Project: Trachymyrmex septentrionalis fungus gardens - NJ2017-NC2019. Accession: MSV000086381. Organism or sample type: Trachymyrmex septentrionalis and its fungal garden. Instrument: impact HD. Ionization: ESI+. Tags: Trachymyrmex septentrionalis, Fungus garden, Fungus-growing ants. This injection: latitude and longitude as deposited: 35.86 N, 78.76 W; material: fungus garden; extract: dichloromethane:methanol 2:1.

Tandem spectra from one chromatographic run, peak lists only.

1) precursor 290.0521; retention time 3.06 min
mass/charge	Abund %
290.0519	34
272.0402	18
262.0548	9
255.0323	6
254.0281	38
245.0490	10
244.0429	31
243.0352	4
228.0461	21
227.0368	28
226.0313	100
217.0501	5
216.0460	51
214.0300	4
202.0293	4
201.0544	4
200.0495	9
199.0421	8
198.0337	11
183.0438	5
182.0374	8
172.0513	6
170.0363	10
164.0100	13
154.0383	5
154.0199	4
153.0161	59
152.0080	21
144.0532	3
137.0187	14
136.0113	9
124.0092	14
120.9981	12
120.0153	3
109.0199	7
108.0115	3

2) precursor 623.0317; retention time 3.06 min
mass/charge	Abund %
623.0323	100
558.0149	27
541.0060	8
540.0036	84
477.9854	33
475.9897	18
457.9800	5
455.9821	15
415.9661	12
413.9711	12
393.9629	17
355.1635	4
353.9457	5
351.9502	6
331.9421	9
290.9142	4
289.9288	5

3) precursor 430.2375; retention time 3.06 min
mass/charge	Abund %
430.2386	10
242.1220	4
217.1063	14
216.1041	100
176.0686	4
160.0424	4
159.0399	29
123.0867	12
115.0075	9
102.0579	5
99.0111	6
81.0326	3

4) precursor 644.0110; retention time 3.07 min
mass/charge	Abund %
644.0050	16
641.2868	5
622.0361	8
602.0222	7
359.1516	6
356.1665	17
355.1631	100
333.1171	6
311.1695	16
311.1325	6
309.1518	9
302.1164	5

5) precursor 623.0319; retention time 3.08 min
mass/charge	Abund %
623.0320	100
558.0144	31
541.0079	11
540.0035	95
478.9818	4
477.9848	38
475.9897	21
457.9788	5
455.9820	17
415.9660	12
413.9703	15
393.9625	22
373.9555	4
355.1638	4
353.9454	5
352.9343	4
351.9495	7
331.9425	11
329.9465	5
289.9298	6
269.9223	5

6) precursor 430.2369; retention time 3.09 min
mass/charge	Abund %
430.2368	10
428.2191	3
315.0428	2
273.0616	3
263.1269	2
243.1273	2
242.1231	8
238.0531	3
220.0411	4
217.1072	15
216.1035	100
176.0662	3
175.0486	2
165.0370	3
163.0856	2
161.0458	2
160.0422	3
159.0915	2
159.0396	44
151.0835	2
151.0118	2
144.0419	3
137.0293	4
133.0729	2
128.0764	2
123.0852	12
115.0085	10
102.0588	6
99.0123	8
95.0511	2
87.0073	2
81.0319	6

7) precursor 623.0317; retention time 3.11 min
mass/charge	Abund %
623.0316	100
558.0149	30
541.0045	8
540.0038	89
478.9828	4
477.9849	37
475.9901	19
457.9784	6
455.9829	16
415.9658	14
413.9701	15
395.9575	4
393.9626	21
373.9560	4
353.9468	5
351.9507	8
333.9382	4
331.9435	11
291.9254	4
290.9141	5
289.9295	8
287.9330	5
269.9219	4
125.9617	4

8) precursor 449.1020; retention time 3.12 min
mass/charge	Abund %
305.0417	3
304.0409	20
303.0373	100
288.0458	3
287.0415	18
84.9927	5

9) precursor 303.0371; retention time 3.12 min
mass/charge	Abund %
303.0382	100
285.0240	5
258.0310	3
257.0303	6
230.0251	3
229.0316	13
228.1436	3
227.0547	3
210.1314	3
201.0348	4
183.0902	3
171.0909	3
165.9978	6
164.9953	8
163.0878	3
161.0730	2
152.9931	19
145.0370	4
137.0317	9
136.9958	10
110.9735	3
105.0374	4
91.0190	3

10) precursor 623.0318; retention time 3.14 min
mass/charge	Abund %
623.0315	100
558.0156	28
541.0066	10
540.0032	79
478.9836	4
477.9853	32
475.9897	17
457.9765	5
455.9825	17
415.9660	11
413.9700	12
393.9626	19
351.9507	6
331.9442	11
289.9300	6
287.9343	4

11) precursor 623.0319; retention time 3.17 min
mass/charge	Abund %
623.0317	100
559.0173	4
558.0150	28
541.0049	8
540.0034	91
477.9848	37
475.9890	20
457.9778	7
455.9824	19
415.9652	12
413.9695	14
395.9599	4
393.9630	21
373.9532	4
353.9454	5
351.9492	8
333.9377	4
331.9428	12
329.9472	4
311.9352	4
291.9257	4
290.9120	4
289.9296	8
287.9333	4
269.9232	4

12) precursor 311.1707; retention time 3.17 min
mass/charge	Abund %
311.1707	100
309.1552	24
309.1186	8
233.0998	7
205.0994	5
204.0796	4
202.0312	6
185.0733	5
177.0666	7
174.0323	5
160.0584	4
159.0876	4
159.0539	6
157.0304	4
147.0178	5
145.0736	5
108.9965	5
91.0200	5

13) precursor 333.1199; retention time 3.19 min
mass/charge	Abund %
262.0633	9
261.0577	100
239.0485	6
237.0111	5
207.0799	6
201.1007	6
200.9875	8
187.0946	7
181.0639	10
159.0898	7
149.0681	5
147.0878	5
121.0697	6
121.0344	14
120.9986	8
113.0276	6
110.9462	6
109.0690	7
91.0188	9

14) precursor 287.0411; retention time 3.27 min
mass/charge	Abund %
287.0405	100
271.0588	1
269.0267	2
267.0233	1
259.0414	3
258.0347	4
257.0382	1
241.0321	3
231.0496	2
215.0524	1
213.0333	6
185.0376	3
183.0069	4
171.0200	2
164.9922	7
164.0101	1
161.0362	1
157.0422	2
152.9924	12
147.0878	1
147.0176	2
145.9944	1
145.0302	2
136.9950	6
132.9996	2
120.9980	7
109.0702	3
107.0169	2
80.9969	2

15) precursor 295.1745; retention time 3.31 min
mass/charge	Abund %
295.1760	100
293.1604	12
218.9958	3
181.0564	3
166.0256	3
158.9712	4
124.9659	6
121.0696	5
109.0698	3
93.0370	5
91.0190	12

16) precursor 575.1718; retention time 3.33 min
mass/charge	Abund %
575.1722	100
573.2717	2
572.2492	1
531.1759	3
468.1183	1
467.1113	2
443.1246	3
318.0772	2
317.0716	16
293.1626	2
293.1212	1
282.0696	3
281.0659	10
229.0505	2
191.0092	1
190.0006	2
173.9990	1
172.9966	5
148.0140	1

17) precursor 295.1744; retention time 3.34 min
mass/charge	Abund %
295.1743	100
293.1571	24
251.1771	4
223.1084	5
219.1116	5
188.9824	5
182.9738	4
173.0688	4
145.0733	6
128.9601	5
125.0043	4
123.0465	4
107.0521	4
98.9468	4
91.0198	10

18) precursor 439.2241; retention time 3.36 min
mass/charge	Abund %
439.2242	100
437.2438	1
437.2150	1
370.1816	2
369.1793	10
277.1639	4
260.1523	1
259.1510	5
208.0749	1
203.0319	6
201.0157	1
186.0281	1
185.0176	1
169.0234	1
157.0219	1
141.0238	1

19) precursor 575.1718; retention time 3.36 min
mass/charge	Abund %
575.1715	100
573.3126	3
573.2188	2
572.3032	2
572.0305	2
531.1857	5
467.1123	4
443.1324	2
441.2468	2
439.2277	2
407.1192	2
373.0717	2
365.1132	3
318.0763	5
317.0710	22
309.0921	2
305.1260	2
282.0658	2
281.0635	11
275.0640	2
236.1044	2
184.0507	2
172.9956	6
151.0127	2
146.0813	2

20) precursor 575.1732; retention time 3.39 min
mass/charge	Abund %
575.1724	100
573.2818	6
572.3030	6
572.0275	4
383.1336	5
360.1496	5
327.1143	4
317.0699	22
299.0883	5
289.1423	5
287.0398	6
281.0648	13
271.0418	5
172.9967	12
151.0489	5
133.0731	4
120.0545	4

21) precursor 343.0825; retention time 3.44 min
mass/charge	Abund %
343.0814	19
325.0692	35
307.0639	6
298.0807	6
297.0723	12
284.0607	7
283.0561	30
282.0495	17
281.0750	15
281.0458	37
280.0449	90
271.0549	5
270.0528	13
269.0407	41
268.0370	13
257.0384	33
256.0434	15
252.0494	13
244.0414	9
243.0310	24
242.0276	100
241.0499	7
230.0240	10
229.0427	8
216.0763	5
214.0294	19
199.0430	7
198.0347	7
163.0870	6
157.0763	5
127.0440	6
125.0672	6
121.0357	10
119.0553	6
111.0487	9
95.0511	5

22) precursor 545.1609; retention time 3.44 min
mass/charge	Abund %
545.1624	100
543.3010	8
543.2393	6
542.3243	6
542.2384	4
511.2375	4
485.1982	4
471.0997	4
413.1114	6
318.0786	6
317.0721	32
311.0800	4
293.1583	4
275.1495	4
251.0508	4
229.0507	4
213.0685	4
185.0736	5
145.0763	4
135.0902	4
127.0473	5
99.0126	4
95.0537	4

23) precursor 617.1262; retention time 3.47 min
mass/charge	Abund %
617.1255	100
615.0800	3
558.0153	28
540.0030	79
477.9848	36
475.9902	16
457.9758	5
455.9822	20
415.9656	11
413.9715	12
395.9592	3
393.9625	20
379.0259	7
373.9572	4
361.0173	3
353.9458	5
351.9479	8
349.9550	2
333.9375	4
332.0714	5
331.9429	11
331.0683	36
329.9466	4
311.9378	3
310.0259	4
309.9380	3
309.0252	18
308.0175	11
291.9255	2
290.9132	3
287.9353	3
287.0402	8
269.9244	3
148.0210	2
147.0170	18
125.9633	3

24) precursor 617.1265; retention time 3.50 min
mass/charge	Abund %
617.1265	98
602.0261	3
558.0136	38
540.0029	100
477.9857	34
475.9900	21
457.9778	5
455.9822	19
415.9667	13
413.9691	13
393.9640	20
391.9687	3
379.0250	5
373.9583	3
353.9463	5
352.9347	3
351.9506	10
349.9556	3
333.9405	4
332.0715	6
331.9422	13
331.0667	38
329.9456	3
311.9333	3
310.0269	3
309.0238	18
308.0168	13
291.9264	3
290.9136	4
289.9272	5
288.0474	3
287.9361	4
287.0417	9
274.9170	3
269.9211	3
147.0172	18

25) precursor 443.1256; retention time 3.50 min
mass/charge	Abund %
443.1245	100
441.2325	4
440.2355	3
361.0155	2
335.0615	5
297.0837	2
291.0304	2
283.0741	3
282.0664	8
281.0642	45
280.0494	2
197.1114	2
192.0130	2
191.0085	5
189.9999	3
185.0197	8
179.0096	2
177.0686	2
174.0017	8
172.9974	52
159.0926	3
153.0658	2
147.0902	2
135.0505	2
123.0847	2
121.0331	2
105.0361	2
93.0379	2
91.0191	6

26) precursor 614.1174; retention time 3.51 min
mass/charge	Abund %
611.2924	6
611.2452	7
558.0109	6
507.0585	4
488.0507	3
471.0934	3
417.1591	4
385.1183	4
379.0258	4
342.9998	3
332.0681	12
331.0661	100
309.0241	28
308.0165	20
303.0410	5
288.0407	3
287.0415	17
203.0494	4
193.0261	4
148.0228	6
147.0172	29

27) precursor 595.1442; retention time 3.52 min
mass/charge	Abund %
291.0721	3
288.0452	9
287.0413	54
148.0211	11
147.0174	100
119.0183	7

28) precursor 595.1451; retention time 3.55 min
mass/charge	Abund %
291.0712	2
288.0452	10
287.0414	59
148.0207	12
147.0173	100
127.0091	2
119.0184	6

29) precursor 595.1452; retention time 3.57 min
mass/charge	Abund %
593.3290	5
373.1270	4
291.0725	5
288.0423	7
287.0417	42
165.0294	3
148.0213	14
147.0171	100
127.0097	4
119.0199	2

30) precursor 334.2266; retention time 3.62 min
mass/charge	Abund %
334.2271	100
273.1910	7
272.1878	17
190.1027	9
185.0729	5
183.0959	5
176.0847	8
162.0670	5
155.0542	5
137.0665	5
67.0145	6

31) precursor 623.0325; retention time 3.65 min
mass/charge	Abund %
623.0313	100
559.0206	4
558.0153	31
541.0056	11
540.0037	97
478.9841	5
477.9841	40
475.9899	24
457.9785	6
455.9810	18
415.9653	13
413.9713	14
395.9604	5
393.9622	23
373.9561	5
353.9435	5
351.9506	10
333.9380	4
331.9433	13
329.9461	4
290.9128	5
289.9290	6
287.9329	5
269.9227	5

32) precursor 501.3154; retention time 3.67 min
mass/charge	Abund %
501.3152	100
499.3033	51
499.2616	49
486.2728	16
485.2842	45
455.3096	16
455.2751	15
441.2478	16
341.1250	20
255.1600	15
249.1349	19
229.1060	17
228.1295	15
223.1288	15
219.1176	18
217.1384	17
217.1031	16
208.0738	15
199.0830	16
197.1087	29
189.1064	31
187.1230	22
187.0876	15
185.1101	24
173.1089	46
161.1071	19
159.0920	34
157.0749	19
149.0692	19
147.0901	17
145.0734	23
121.0722	36
109.0335	17
107.0534	17
105.0404	15
95.0522	26

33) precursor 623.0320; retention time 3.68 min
mass/charge	Abund %
623.0319	100
558.0144	27
541.0073	10
540.0042	89
477.9850	33
475.9902	19
457.9796	5
455.9817	18
415.9660	13
413.9697	12
393.9633	20
373.9565	4
353.9460	4
351.9505	8
333.9394	4
331.9437	11
311.9357	4
291.9254	4
290.9150	4
289.9286	5
287.9341	4

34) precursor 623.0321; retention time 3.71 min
mass/charge	Abund %
623.0320	100
558.0145	27
541.0079	10
540.0041	86
478.9825	4
477.9856	35
475.9907	20
457.9794	7
455.9824	16
415.9665	12
413.9705	13
395.9591	4
393.9640	20
353.9469	5
351.9506	8
333.9387	4
331.9429	11
329.9483	4
289.9289	6
287.9330	4
274.9186	4
269.9225	4

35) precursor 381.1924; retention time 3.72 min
mass/charge	Abund %
379.2311	12
379.1969	7
263.1124	7
237.0887	5
223.0966	16
222.0939	100
206.0590	5
204.0827	8
180.0415	21
166.0253	40
133.0369	6
123.0481	6
109.0310	6
95.0507	6

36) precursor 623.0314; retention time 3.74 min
mass/charge	Abund %
623.0317	100
558.0154	32
541.0072	10
540.0037	92
478.9821	4
477.9852	39
475.9892	19
457.9788	6
455.9823	17
415.9655	13
413.9704	13
393.9633	23
373.9556	4
351.9491	8
333.9391	4
331.9425	11
329.9459	4
290.9138	5
289.9297	7
287.9340	4
269.9236	4
125.9618	4

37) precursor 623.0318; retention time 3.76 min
mass/charge	Abund %
623.0316	100
558.0155	31
541.0056	11
540.0037	90
478.9831	4
477.9854	36
475.9901	23
457.9788	6
455.9830	18
415.9659	14
413.9702	13
395.9592	4
393.9631	22
373.9573	4
353.9464	5
351.9515	9
333.9417	4
331.9432	10
329.9478	4
291.9253	4
290.9152	4
289.9297	7
287.9346	4
269.9222	4
125.9617	4

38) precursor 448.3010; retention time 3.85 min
mass/charge	Abund %
448.3005	100
446.3405	3
445.2542	5
361.1880	3
351.2240	3
289.1376	3
259.1123	3
259.0703	3
249.0907	3
245.1337	3
222.0964	7
201.1042	3
197.1117	3
190.1016	3
187.1285	4
184.0545	3
175.1281	3
161.1054	4
159.0975	4
157.0748	4
151.0495	4
145.0739	3
135.0900	3
135.0513	6
133.0713	3
121.0719	3
95.0507	3

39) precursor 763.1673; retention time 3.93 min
mass/charge	Abund %
763.1683	13
479.1182	5
478.1145	29
477.1121	100
437.1171	3
313.0569	5
309.0232	2
169.0020	5
148.0211	5
147.0174	45

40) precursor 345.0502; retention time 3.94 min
mass/charge	Abund %
345.0501	76
331.0275	22
330.0252	100
329.0195	14
316.0050	11
315.0006	52
314.0255	11
313.0233	94
312.0172	4
300.0119	6
299.9762	4
299.0038	6
287.0064	8
286.0294	6
285.0245	28
271.0034	7
270.0017	9
259.1141	4
242.0008	9
231.0088	5
229.0279	4
214.0073	4
201.0688	4
201.0335	5
184.1120	5
131.0563	4
129.0385	4
123.0844	3
123.0499	4
119.0561	6
117.0402	5
109.0696	3
107.0545	3
105.0375	4
98.9407	3
